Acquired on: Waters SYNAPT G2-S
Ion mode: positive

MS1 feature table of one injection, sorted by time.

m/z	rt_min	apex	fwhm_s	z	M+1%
177.055	5.09	6.7e2	12	-	-
181.933	5.09	5.5e2	120	-	-
214.918	5.09	5.0e2	48	-	-
263.091	5.09	4.3e2	28	-	-
247.893	5.09	3.3e2	56	-	-
288.920	5.09	2.9e2	48	-	-
293.140	5.14	1.2e3	16	-	-
114.972	5.14	7.4e2	160	-	-
194.954	5.14	2.3e2	28	-	-
158.962	5.22	9.6e2	188	-	-
370.222	5.22	8.8e2	36	-	-
421.110	5.22	8.6e2	12	-	-
185.096	5.22	6.4e2	28	-	-
149.023	5.22	6.0e2	15	-	-
179.064	5.22	3.3e2	87	-	-
191.072	5.22	3.2e2	36	-	-
213.922	5.22	2.6e2	48	-	-
190.933	5.28	2.2e3	92	-	-
223.094	5.28	1.9e3	31	-	-
125.987	5.28	1.7e3	226	-	-
254.023	5.28	1.3e3	12	-	-
455.187	5.28	1.3e3	16	-	-
239.059	5.28	1.3e3	23	-	-
131.951	5.28	6.2e2	164	-	-
116.952	5.28	4.7e2	52	-	-
156.891	5.28	2.5e2	44	-	-
407.131	5.34	2.0e3	15	-	-
299.127	5.34	1.8e3	16	-	-
363.105	5.34	1.5e3	12	-	-
159.957	5.34	1.2e3	104	-	-
133.065	5.34	1.2e3	24	-	-
331.208	5.34	6.4e2	28	-	-
184.886	5.34	6.2e2	72	-	-
179.068	5.34	5.5e2	53	-	-
383.135	5.34	4.0e2	31	-	-
299.090	5.34	4.0e2	64	-	-
279.865	5.34	2.9e2	41	-	-
325.055	5.34	2.0e2	36	-	-
141.959	5.42	1.4e3	220	-	-
425.140	5.47	1.8e3	41	-	-
112.956	5.47	8.5e2	73	-	-
110.009	5.47	5.2e2	155	-	-
346.261	5.47	2.8e2	25	-	-
130.008	5.47	2.3e2	61	-	-
292.102	5.47	2.0e2	33	-	-
196.912	5.55	4.0e2	49	-	-
345.186	5.61	8.9e2	23	-	-
191.941	5.61	8.2e2	67	-	-
135.993	5.61	3.7e2	52	-	-
214.917	5.61	3.4e2	63	-	-
201.074	5.61	2.3e2	59	-	-
124.957	5.69	3.7e2	67	-	-
145.065	5.75	1.6e3	33	-	-
473.199	5.75	9.9e2	32	-	-
345.190	5.75	9.6e2	25	-	-
130.967	5.75	8.7e2	177	-	-
233.119	5.75	5.2e2	28	-	-
149.060	5.80	1.6e3	25	-	-
239.090	5.80	1.4e3	15	-	-
257.136	5.80	1.2e3	52	-	-
369.153	5.80	9.5e2	28	-	-
115.055	5.88	2.2e3	61	-	-
165.071	5.88	1.9e3	17	-	-
247.133	5.88	1.9e3	24	-	-
171.118	5.88	1.7e3	79	-	-
175.112	5.88	1.6e3	20	-	-
305.100	5.88	1.6e3	49	-	-
203.107	5.88	1.4e3	24	-	-
239.127	5.88	1.1e3	15	-	-
196.976	5.88	7.8e2	37	-	-
137.060	5.94	1.8e3	37	-	-
201.127	5.94	1.7e3	49	-	-
309.131	5.94	1.3e3	25	-	-
411.200	6.02	1.8e3	20	-	-
427.158	6.02	1.7e3	22	-	-
281.225	6.02	1.1e3	37	-	-
205.087	6.02	1.0e3	49	-	-
245.117	6.02	8.6e2	20	-	-
273.167	6.02	8.2e2	40	-	-
414.270	6.02	5.1e2	81	-	-
221.154	6.08	1.9e3	62	-	-
377.194	6.08	1.8e3	42	-	-
121.066	6.08	1.7e3	25	-	-
203.070	6.08	1.7e3	45	-	-
467.189	6.08	1.4e3	57	-	-
433.146	6.08	1.2e3	24	-	-
311.145	6.08	1.2e3	45	-	-
159.081	6.08	6.4e2	57	-	-
483.147	6.16	2.1e3	17	-	-
219.138	6.16	1.8e3	57	-	-
105.070	6.16	1.6e3	82	-	-
165.055	6.16	1.4e3	37	-	-
255.101	6.16	1.4e3	33	-	-
537.262	6.16	1.0e3	24	-	-
317.148	6.16	6.2e2	29	-	-
281.172	6.22	1.8e3	42	-	-
201.055	6.22	1.4e3	32	-	-
253.158	6.22	1.2e3	34	-	-
236.169	6.22	1.0e3	64	-	-
449.252	6.22	1.0e3	34	-	-
